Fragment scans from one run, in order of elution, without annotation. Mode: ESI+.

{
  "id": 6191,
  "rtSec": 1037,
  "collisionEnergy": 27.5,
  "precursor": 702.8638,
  "msms": [[89.061, 7], [90.977, 12], [97.007, 8], [133.086, 5], [158.964, 21], [226.952, 100], [362.926, 5]]
}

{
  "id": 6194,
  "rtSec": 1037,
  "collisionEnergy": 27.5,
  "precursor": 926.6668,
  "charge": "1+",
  "msms": [[165.091, 9], [409.181, 8], [461.139, 13], [464.236, 23], [465.244, 44], [517.202, 29], [520.299, 59], [521.306, 51], [573.265, 32], [576.361, 100], [577.369, 61], [617.400, 6], [629.328, 18], [632.424, 65], [633.432, 40], [685.390, 9], [688.486, 57], [689.494, 20]]
}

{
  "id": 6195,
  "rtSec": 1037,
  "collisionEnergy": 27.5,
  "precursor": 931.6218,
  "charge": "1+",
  "msms": [[916.597, 1], [931.624, 100]]
}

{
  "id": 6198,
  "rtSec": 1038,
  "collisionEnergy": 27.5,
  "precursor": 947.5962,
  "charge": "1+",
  "msms": [[97.007, 2], [932.572, 1], [947.597, 100]]
}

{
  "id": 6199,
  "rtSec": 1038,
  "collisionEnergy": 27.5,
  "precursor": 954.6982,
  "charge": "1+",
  "msms": [[165.092, 11], [216.923, 16], [226.952, 21], [461.140, 14], [464.236, 20], [465.244, 57], [517.204, 35], [520.298, 68], [521.307, 69], [573.265, 49], [576.362, 100], [577.369, 85], [629.327, 27], [632.424, 76], [633.432, 59], [685.390, 20], [688.487, 59], [689.495, 25]]
}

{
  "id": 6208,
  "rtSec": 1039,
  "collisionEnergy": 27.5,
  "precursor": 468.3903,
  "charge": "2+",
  "msms": [[66.414, 23], [66.421, 7], [66.422, 6], [80.949, 10], [89.060, 71], [90.977, 8], [97.008, 9], [128.954, 52], [133.086, 100], [149.118, 10], [177.113, 33], [195.123, 8], [206.894, 9], [216.923, 21], [226.952, 6], [239.149, 12], [264.929, 14], [283.176, 69]]
}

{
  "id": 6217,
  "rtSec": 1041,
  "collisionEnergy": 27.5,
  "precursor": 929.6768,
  "msms": [[66.019, 84], [466.246, 41], [467.251, 41], [519.211, 25], [521.302, 45], [522.307, 73], [523.312, 64], [575.273, 31], [577.366, 42], [578.369, 100], [579.373, 93], [580.380, 31], [633.430, 29], [634.429, 56], [635.436, 91], [636.444, 39], [690.494, 58], [691.497, 70]]
}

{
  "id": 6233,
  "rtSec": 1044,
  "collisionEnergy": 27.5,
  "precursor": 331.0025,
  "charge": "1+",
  "msms": [[66.013, 6], [80.949, 3], [98.985, 100], [159.042, 26], [174.993, 5], [176.990, 11]]
}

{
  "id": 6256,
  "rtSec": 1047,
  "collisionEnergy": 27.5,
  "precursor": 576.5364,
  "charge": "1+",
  "msms": [[52.021, 28], [97.007, 100], [215.064, 32], [350.368, 30], [351.972, 32], [415.866, 35], [453.401, 28]]
}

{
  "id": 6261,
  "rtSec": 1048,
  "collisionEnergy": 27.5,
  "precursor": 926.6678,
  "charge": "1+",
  "msms": [[165.091, 7], [461.140, 14], [464.236, 22], [465.244, 46], [517.203, 28], [520.299, 58], [521.306, 54], [573.265, 33], [576.361, 100], [577.369, 70], [617.400, 9], [629.327, 20], [632.424, 68], [633.432, 42], [673.464, 8], [685.390, 10], [688.486, 67], [689.494, 24]]
}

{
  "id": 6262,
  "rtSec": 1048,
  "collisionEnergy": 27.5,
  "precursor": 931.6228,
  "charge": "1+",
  "msms": [[66.174, 2], [97.007, 1], [103.510, 2], [103.514, 4], [931.623, 100]]
}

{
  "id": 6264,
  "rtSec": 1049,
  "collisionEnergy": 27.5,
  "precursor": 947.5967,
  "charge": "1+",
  "msms": [[90.977, 2], [97.007, 4], [138.817, 2], [158.965, 2], [216.923, 2], [226.952, 3], [264.958, 1], [429.715, 1], [429.977, 2], [551.940, 2], [560.944, 1], [578.154, 1], [616.274, 2], [755.283, 2], [796.056, 2], [858.557, 2], [871.049, 2], [947.597, 100]]
}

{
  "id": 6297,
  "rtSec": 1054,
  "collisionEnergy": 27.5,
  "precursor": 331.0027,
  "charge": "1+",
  "msms": [[66.011, 4], [66.013, 6], [80.949, 3], [98.985, 100], [116.995, 3], [159.042, 21], [174.993, 8], [176.990, 12]]
}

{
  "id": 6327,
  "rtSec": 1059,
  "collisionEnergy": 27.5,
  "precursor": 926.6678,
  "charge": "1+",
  "msms": [[97.009, 8], [226.952, 8], [409.180, 8], [461.139, 10], [464.236, 19], [465.244, 37], [517.203, 23], [520.299, 64], [521.307, 43], [573.265, 31], [576.361, 100], [577.369, 68], [629.327, 14], [632.424, 72], [633.432, 38], [685.392, 11], [688.486, 53], [689.496, 22]]
}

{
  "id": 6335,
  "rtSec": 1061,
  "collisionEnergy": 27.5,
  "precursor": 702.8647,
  "msms": [[89.060, 8], [90.977, 14], [97.005, 4], [97.009, 8], [133.086, 5], [158.964, 20], [226.952, 100], [362.927, 4]]
}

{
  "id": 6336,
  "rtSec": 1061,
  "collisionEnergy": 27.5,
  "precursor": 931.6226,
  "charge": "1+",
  "msms": [[90.977, 1], [97.006, 1], [97.009, 1], [158.965, 1], [226.952, 1], [426.478, 1], [431.320, 1], [501.149, 1], [610.842, 1], [653.360, 1], [721.415, 1], [737.012, 1], [750.993, 1], [755.159, 1], [791.265, 1], [813.308, 1], [916.593, 1], [931.622, 100]]
}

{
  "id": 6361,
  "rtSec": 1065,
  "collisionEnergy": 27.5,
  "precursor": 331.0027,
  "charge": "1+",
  "msms": [[66.012, 7], [98.985, 100], [159.042, 28], [174.993, 7], [176.990, 13]]
}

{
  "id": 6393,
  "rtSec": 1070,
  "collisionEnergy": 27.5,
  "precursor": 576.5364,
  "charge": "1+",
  "msms": [[60.048, 47], [63.893, 41], [90.977, 43], [97.006, 100], [97.009, 58], [116.054, 45], [123.953, 45], [137.029, 44], [197.904, 59], [211.118, 49], [270.145, 55], [554.305, 54]]
}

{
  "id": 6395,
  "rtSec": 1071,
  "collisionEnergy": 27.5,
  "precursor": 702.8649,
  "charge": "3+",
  "msms": [[158.965, 11], [226.952, 100], [294.939, 6], [362.927, 22], [430.914, 6]]
}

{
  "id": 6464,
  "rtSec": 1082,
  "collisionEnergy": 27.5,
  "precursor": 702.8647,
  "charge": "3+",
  "msms": [[158.964, 9], [226.952, 100], [294.940, 7], [362.927, 22], [430.914, 5]]
}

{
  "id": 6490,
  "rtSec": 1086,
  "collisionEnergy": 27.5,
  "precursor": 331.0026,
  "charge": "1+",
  "msms": [[80.949, 4], [98.985, 100], [159.042, 26], [174.993, 6], [176.990, 13], [215.084, 3]]
}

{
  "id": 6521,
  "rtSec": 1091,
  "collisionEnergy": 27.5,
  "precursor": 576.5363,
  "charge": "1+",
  "msms": [[70.999, 31], [97.007, 100], [105.007, 40], [133.046, 29], [136.835, 35], [159.059, 31], [216.175, 32], [307.753, 34], [484.089, 35]]
}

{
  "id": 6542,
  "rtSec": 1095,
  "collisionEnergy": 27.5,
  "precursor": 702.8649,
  "msms": [[89.060, 7], [90.977, 13], [97.007, 10], [133.086, 6], [158.964, 20], [226.952, 100], [362.927, 7]]
}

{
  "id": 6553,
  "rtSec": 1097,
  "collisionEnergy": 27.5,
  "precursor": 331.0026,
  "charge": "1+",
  "msms": [[80.949, 4], [98.985, 100], [116.995, 3], [159.042, 26], [174.993, 5], [176.990, 11]]
}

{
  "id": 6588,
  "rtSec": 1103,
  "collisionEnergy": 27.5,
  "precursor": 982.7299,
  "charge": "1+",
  "msms": [[257.118, 19], [313.180, 9], [408.303, 18], [461.140, 46], [465.243, 10], [517.203, 47], [521.306, 10], [573.265, 57], [576.361, 22], [577.369, 12], [629.328, 38], [632.424, 48], [633.432, 10], [685.390, 24], [688.486, 56], [729.525, 7], [741.452, 10], [744.549, 100]]
}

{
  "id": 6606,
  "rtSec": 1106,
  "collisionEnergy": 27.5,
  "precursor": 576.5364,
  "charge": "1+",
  "msms": [[70.090, 13], [97.007, 100], [101.984, 12], [128.954, 17], [133.086, 22], [193.909, 12], [196.836, 13], [204.088, 13], [245.294, 15], [323.029, 14], [410.923, 15], [495.506, 15], [534.846, 15]]
}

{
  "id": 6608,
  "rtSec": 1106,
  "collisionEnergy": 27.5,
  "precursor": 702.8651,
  "msms": [[89.060, 5], [90.977, 10], [97.007, 4], [133.086, 4], [158.964, 16], [226.952, 100], [362.926, 5]]
}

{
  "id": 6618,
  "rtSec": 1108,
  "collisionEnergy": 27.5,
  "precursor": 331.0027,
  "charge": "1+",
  "msms": [[66.012, 5], [98.985, 100], [159.042, 25], [174.993, 6], [176.990, 12]]
}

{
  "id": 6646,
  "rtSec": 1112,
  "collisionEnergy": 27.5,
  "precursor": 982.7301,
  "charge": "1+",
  "msms": [[257.118, 37], [313.180, 24], [369.244, 9], [408.303, 19], [461.139, 51], [517.202, 46], [521.306, 12], [540.398, 11], [573.265, 56], [576.361, 19], [577.368, 14], [629.327, 33], [632.424, 59], [633.433, 11], [685.391, 24], [688.486, 77], [741.452, 10], [744.549, 100]]
}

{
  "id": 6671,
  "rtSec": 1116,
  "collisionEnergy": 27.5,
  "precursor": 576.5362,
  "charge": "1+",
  "msms": [[65.074, 18], [70.100, 23], [89.060, 37], [97.006, 100], [376.914, 22], [446.386, 22], [541.990, 22]]
}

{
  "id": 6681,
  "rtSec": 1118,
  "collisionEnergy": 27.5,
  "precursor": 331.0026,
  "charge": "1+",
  "msms": [[66.014, 8], [98.985, 100], [159.042, 25], [174.993, 8], [176.990, 12]]
}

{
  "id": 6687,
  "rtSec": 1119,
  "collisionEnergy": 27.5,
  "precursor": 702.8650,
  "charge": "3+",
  "msms": [[158.964, 12], [226.952, 100], [294.939, 6], [362.927, 21], [430.915, 6]]
}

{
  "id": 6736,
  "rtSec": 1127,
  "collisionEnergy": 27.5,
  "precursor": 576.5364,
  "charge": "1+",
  "msms": [[89.060, 42], [96.014, 52], [97.006, 100], [97.009, 97], [128.954, 57], [161.097, 45], [262.005, 47], [295.898, 56], [321.843, 45], [399.842, 46], [477.991, 49]]
}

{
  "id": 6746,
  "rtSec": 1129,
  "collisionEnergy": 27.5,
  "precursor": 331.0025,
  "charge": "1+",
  "msms": [[66.014, 9], [80.949, 4], [98.985, 100], [116.995, 4], [159.042, 28], [174.993, 8], [176.990, 13]]
}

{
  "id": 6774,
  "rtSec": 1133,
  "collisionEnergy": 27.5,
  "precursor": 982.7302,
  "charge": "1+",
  "msms": [[97.008, 7], [226.952, 6], [241.123, 9], [297.186, 7], [387.196, 7], [403.191, 9], [443.259, 6], [459.254, 22], [465.243, 10], [515.317, 24], [517.202, 8], [521.306, 10], [571.379, 14], [576.363, 10], [632.425, 18], [688.486, 32], [729.525, 25], [744.549, 100]]
}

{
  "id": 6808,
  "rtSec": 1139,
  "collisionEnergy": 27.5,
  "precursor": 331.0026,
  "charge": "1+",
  "msms": [[80.949, 4], [98.985, 100], [159.042, 28], [174.993, 6], [176.990, 12]]
}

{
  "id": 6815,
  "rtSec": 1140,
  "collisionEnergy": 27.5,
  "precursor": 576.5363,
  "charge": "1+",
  "msms": [[56.978, 26], [93.985, 28], [97.006, 95], [97.009, 100], [102.939, 30], [113.859, 25], [262.246, 26], [268.208, 28], [302.273, 25], [351.684, 29], [368.672, 28], [442.359, 29], [499.262, 31], [560.571, 30], [566.682, 29]]
}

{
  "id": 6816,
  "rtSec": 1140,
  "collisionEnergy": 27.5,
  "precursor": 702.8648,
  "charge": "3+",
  "msms": [[158.964, 12], [226.952, 100], [294.940, 9], [362.927, 24], [430.915, 6]]
}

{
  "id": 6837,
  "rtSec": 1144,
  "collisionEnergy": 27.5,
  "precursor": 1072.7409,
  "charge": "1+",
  "msms": [[551.150, 6], [555.254, 11], [607.213, 12], [610.309, 20], [611.317, 35], [663.276, 15], [666.372, 60], [667.380, 48], [707.410, 8], [719.338, 15], [722.434, 100], [723.442, 41], [763.474, 8], [775.402, 8], [778.497, 85], [779.505, 27], [834.560, 85], [835.568, 15]]
}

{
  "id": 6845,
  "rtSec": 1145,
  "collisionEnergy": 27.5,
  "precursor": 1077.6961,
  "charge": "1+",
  "msms": [[1062.676, 1], [1077.697, 100]]
}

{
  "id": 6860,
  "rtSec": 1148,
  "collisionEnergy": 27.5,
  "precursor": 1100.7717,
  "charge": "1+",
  "msms": [[90.977, 15], [216.923, 17], [226.952, 40], [352.898, 22], [362.927, 14], [420.886, 28], [610.309, 17], [611.317, 33], [663.274, 20], [666.371, 60], [667.379, 49], [719.337, 18], [722.434, 100], [723.442, 45], [778.496, 89], [779.506, 34], [834.559, 80], [835.568, 20]]
}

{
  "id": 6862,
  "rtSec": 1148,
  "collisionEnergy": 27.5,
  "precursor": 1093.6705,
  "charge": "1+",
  "msms": [[90.977, 1], [97.007, 1], [188.237, 1], [226.952, 2], [314.887, 1], [331.400, 1], [392.949, 1], [600.492, 1], [1078.642, 1], [1093.670, 100]]
}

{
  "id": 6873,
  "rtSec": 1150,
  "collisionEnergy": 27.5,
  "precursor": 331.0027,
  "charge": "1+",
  "msms": [[80.949, 3], [97.007, 6], [98.985, 100], [159.042, 24], [174.993, 7], [176.990, 10]]
}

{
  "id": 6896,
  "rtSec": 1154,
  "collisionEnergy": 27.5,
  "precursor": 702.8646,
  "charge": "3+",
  "msms": [[158.964, 11], [226.952, 100], [294.939, 6], [362.927, 23], [430.914, 6]]
}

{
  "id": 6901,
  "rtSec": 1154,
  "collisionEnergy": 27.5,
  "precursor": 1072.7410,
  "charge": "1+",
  "msms": [[555.254, 10], [607.213, 12], [610.309, 18], [611.317, 35], [663.276, 14], [666.372, 55], [667.380, 46], [707.410, 7], [719.338, 15], [722.434, 100], [723.442, 43], [763.474, 7], [775.401, 10], [778.497, 81], [779.505, 27], [831.464, 5], [834.560, 81], [835.568, 15]]
}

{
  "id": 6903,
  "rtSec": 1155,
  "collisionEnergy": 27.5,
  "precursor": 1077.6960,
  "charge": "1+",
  "msms": [[97.006, 1], [226.952, 1], [1062.670, 1], [1077.697, 100]]
}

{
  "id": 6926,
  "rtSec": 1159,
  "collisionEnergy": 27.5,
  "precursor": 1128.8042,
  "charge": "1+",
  "msms": [[331.133, 5], [387.197, 11], [443.259, 25], [499.322, 31], [509.343, 17], [555.253, 12], [565.406, 5], [611.317, 24], [667.379, 17], [722.434, 13], [723.442, 10], [763.474, 7], [778.497, 31], [819.535, 11], [834.560, 67], [875.599, 19], [890.623, 100], [946.684, 12]]
}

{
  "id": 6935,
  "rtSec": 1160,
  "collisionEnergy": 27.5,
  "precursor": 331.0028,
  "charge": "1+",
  "msms": [[80.949, 3], [97.006, 4], [98.985, 100], [159.042, 27], [174.993, 6], [176.990, 13], [237.047, 4]]
}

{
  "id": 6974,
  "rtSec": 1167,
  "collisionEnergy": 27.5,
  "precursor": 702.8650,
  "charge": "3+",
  "msms": [[158.964, 10], [226.952, 100], [294.940, 8], [362.927, 22], [430.914, 6]]
}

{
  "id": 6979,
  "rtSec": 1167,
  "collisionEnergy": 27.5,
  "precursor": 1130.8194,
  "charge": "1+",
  "msms": [[201.055, 8], [257.118, 23], [501.207, 7], [553.166, 11], [557.270, 15], [609.229, 16], [613.332, 21], [665.291, 23], [669.396, 18], [721.354, 22], [724.449, 9], [725.458, 13], [777.417, 13], [780.513, 28], [781.521, 13], [836.575, 58], [877.614, 8], [892.638, 100]]
}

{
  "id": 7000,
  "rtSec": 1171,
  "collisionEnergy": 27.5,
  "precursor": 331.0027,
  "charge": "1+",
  "msms": [[98.985, 100], [159.042, 24], [174.993, 7], [176.990, 13]]
}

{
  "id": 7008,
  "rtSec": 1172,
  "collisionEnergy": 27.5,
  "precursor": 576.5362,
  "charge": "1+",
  "msms": [[64.995, 37], [97.008, 100], [128.954, 65], [137.153, 41], [172.205, 37], [172.213, 35], [327.960, 38], [469.996, 46], [479.917, 44]]
}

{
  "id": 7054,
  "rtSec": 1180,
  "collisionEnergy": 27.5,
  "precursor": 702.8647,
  "msms": [[89.060, 6], [90.977, 12], [97.008, 8], [133.086, 4], [143.016, 3], [158.965, 22], [226.952, 100], [362.927, 5]]
}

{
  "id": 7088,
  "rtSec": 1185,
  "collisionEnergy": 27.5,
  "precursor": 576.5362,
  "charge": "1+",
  "msms": [[57.071, 42], [89.060, 39], [97.006, 100], [97.009, 65], [128.954, 92], [160.148, 45], [324.007, 47], [329.027, 49], [558.448, 53]]
}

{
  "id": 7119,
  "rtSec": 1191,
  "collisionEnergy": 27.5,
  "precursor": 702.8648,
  "msms": [[89.060, 7], [90.977, 11], [97.006, 7], [97.009, 4], [133.086, 4], [158.964, 22], [226.952, 100], [294.940, 3], [362.926, 4]]
}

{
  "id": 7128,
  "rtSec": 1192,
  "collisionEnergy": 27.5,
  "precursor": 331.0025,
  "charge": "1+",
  "msms": [[80.949, 3], [98.985, 100], [159.042, 26], [174.992, 5], [176.990, 14]]
}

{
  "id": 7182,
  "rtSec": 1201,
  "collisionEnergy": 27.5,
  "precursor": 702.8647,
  "msms": [[89.060, 5], [90.977, 14], [97.008, 10], [133.086, 5], [158.964, 23], [226.952, 100], [362.929, 6]]
}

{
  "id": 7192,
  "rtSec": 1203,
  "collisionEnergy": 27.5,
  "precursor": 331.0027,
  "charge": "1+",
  "msms": [[80.949, 4], [98.985, 100], [100.989, 3], [159.042, 27], [174.993, 6], [176.990, 13]]
}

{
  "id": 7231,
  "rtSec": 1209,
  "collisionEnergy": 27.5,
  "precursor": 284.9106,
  "msms": [[62.983, 27], [63.000, 56], [66.045, 12], [80.949, 100], [81.011, 12], [90.977, 43], [97.008, 5], [98.985, 40], [125.000, 51], [148.936, 4], [159.042, 10], [160.977, 63], [185.058, 10], [186.993, 6], [216.923, 4], [221.034, 11], [222.969, 59], [283.027, 5]]
}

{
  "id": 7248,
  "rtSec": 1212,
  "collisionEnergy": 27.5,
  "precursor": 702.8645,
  "msms": [[89.060, 8], [90.977, 12], [133.086, 4], [158.964, 20], [226.952, 100], [362.927, 6]]
}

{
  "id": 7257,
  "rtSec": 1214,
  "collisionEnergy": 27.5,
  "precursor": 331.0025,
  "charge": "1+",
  "msms": [[80.949, 4], [98.985, 100], [100.989, 3], [159.042, 25], [174.992, 6], [176.990, 12]]
}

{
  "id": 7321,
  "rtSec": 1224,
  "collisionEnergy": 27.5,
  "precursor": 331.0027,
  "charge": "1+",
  "msms": [[66.013, 4], [98.985, 100], [159.042, 25], [174.993, 6], [176.990, 13]]
}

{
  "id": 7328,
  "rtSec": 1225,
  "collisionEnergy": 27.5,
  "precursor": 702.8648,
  "msms": [[89.060, 6], [90.977, 12], [133.086, 4], [158.964, 24], [226.952, 100], [294.940, 4], [362.927, 6]]
}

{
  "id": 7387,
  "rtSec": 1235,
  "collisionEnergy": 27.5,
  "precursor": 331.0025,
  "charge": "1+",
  "msms": [[80.949, 4], [98.985, 100], [159.042, 25], [174.993, 5], [176.990, 12]]
}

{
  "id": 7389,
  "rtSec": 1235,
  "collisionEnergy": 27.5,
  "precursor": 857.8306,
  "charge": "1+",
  "msms": [[62.041, 34], [90.977, 62], [97.005, 48], [97.008, 100], [110.921, 35], [151.022, 31], [190.996, 36], [226.952, 84], [274.735, 33], [380.841, 37], [382.719, 36], [384.955, 35], [567.725, 39], [649.213, 35], [747.192, 33], [758.161, 39], [778.806, 38], [784.617, 34]]
}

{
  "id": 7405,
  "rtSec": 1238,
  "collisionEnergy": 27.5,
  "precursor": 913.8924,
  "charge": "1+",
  "msms": [[102.128, 100], [226.952, 4]]
}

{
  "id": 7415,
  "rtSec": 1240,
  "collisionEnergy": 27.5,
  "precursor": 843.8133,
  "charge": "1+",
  "msms": [[59.080, 23], [81.071, 24], [90.111, 24], [95.086, 29], [97.008, 100], [151.912, 23], [179.060, 26], [198.066, 26], [198.774, 23], [209.937, 24], [361.336, 22], [375.851, 25], [447.194, 28], [467.441, 29], [523.475, 45], [574.319, 25], [584.564, 86], [596.768, 23]]
}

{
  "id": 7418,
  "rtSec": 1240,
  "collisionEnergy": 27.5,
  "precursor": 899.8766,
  "msms": [[81.071, 4], [88.076, 15], [88.113, 100], [97.006, 3]]
}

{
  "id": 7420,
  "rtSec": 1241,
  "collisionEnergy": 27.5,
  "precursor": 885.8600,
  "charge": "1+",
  "msms": [[74.061, 4], [74.097, 100], [97.007, 4]]
}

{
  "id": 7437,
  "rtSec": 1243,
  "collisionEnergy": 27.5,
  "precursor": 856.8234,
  "msms": [[68.082, 30], [87.097, 31], [97.007, 100], [146.020, 29], [155.003, 31], [181.983, 36], [192.782, 34], [226.953, 40], [251.102, 29], [264.929, 61], [303.190, 33], [307.800, 35], [407.272, 31], [480.715, 34], [507.990, 34], [539.130, 33]]
}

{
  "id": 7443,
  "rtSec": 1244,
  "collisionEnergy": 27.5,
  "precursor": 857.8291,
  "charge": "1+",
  "msms": [[90.977, 24], [97.005, 31], [97.008, 100], [103.894, 13], [138.871, 14], [216.923, 17], [226.953, 19], [228.888, 16], [228.898, 28], [240.093, 14], [375.419, 15], [447.377, 14], [490.426, 16], [493.694, 15], [551.188, 14], [570.547, 22]]
}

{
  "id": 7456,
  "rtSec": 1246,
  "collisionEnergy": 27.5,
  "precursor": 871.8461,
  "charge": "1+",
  "msms": [[97.007, 100], [118.907, 26], [155.055, 27], [283.015, 27], [301.979, 34], [312.962, 28], [336.019, 31], [464.496, 30], [724.194, 31], [742.966, 36]]
}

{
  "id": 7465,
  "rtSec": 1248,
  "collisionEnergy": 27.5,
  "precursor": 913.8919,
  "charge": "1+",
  "msms": [[102.128, 100], [216.923, 4], [226.952, 4]]
}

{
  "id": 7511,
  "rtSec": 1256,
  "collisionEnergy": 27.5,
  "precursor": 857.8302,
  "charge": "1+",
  "msms": [[74.963, 11], [90.977, 36], [91.042, 10], [97.008, 100], [158.965, 25], [177.919, 13], [226.952, 27], [227.003, 11], [307.237, 12], [325.251, 12], [336.874, 13], [390.471, 15], [407.357, 11]]
}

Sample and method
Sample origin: Homo sapiens
Instrument: Thermo Q Exactive Orbitrap
Study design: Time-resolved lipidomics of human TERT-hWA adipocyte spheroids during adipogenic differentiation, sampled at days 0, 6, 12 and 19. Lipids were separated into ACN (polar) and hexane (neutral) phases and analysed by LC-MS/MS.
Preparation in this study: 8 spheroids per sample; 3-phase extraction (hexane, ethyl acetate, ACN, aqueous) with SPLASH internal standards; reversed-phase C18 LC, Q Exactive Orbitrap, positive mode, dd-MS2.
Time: day 0
Material: Adipocyte spheroids
Treatment: adipogenic differentiation cocktail
Extract: hexane phase
Strain: TERT-hWA
Method: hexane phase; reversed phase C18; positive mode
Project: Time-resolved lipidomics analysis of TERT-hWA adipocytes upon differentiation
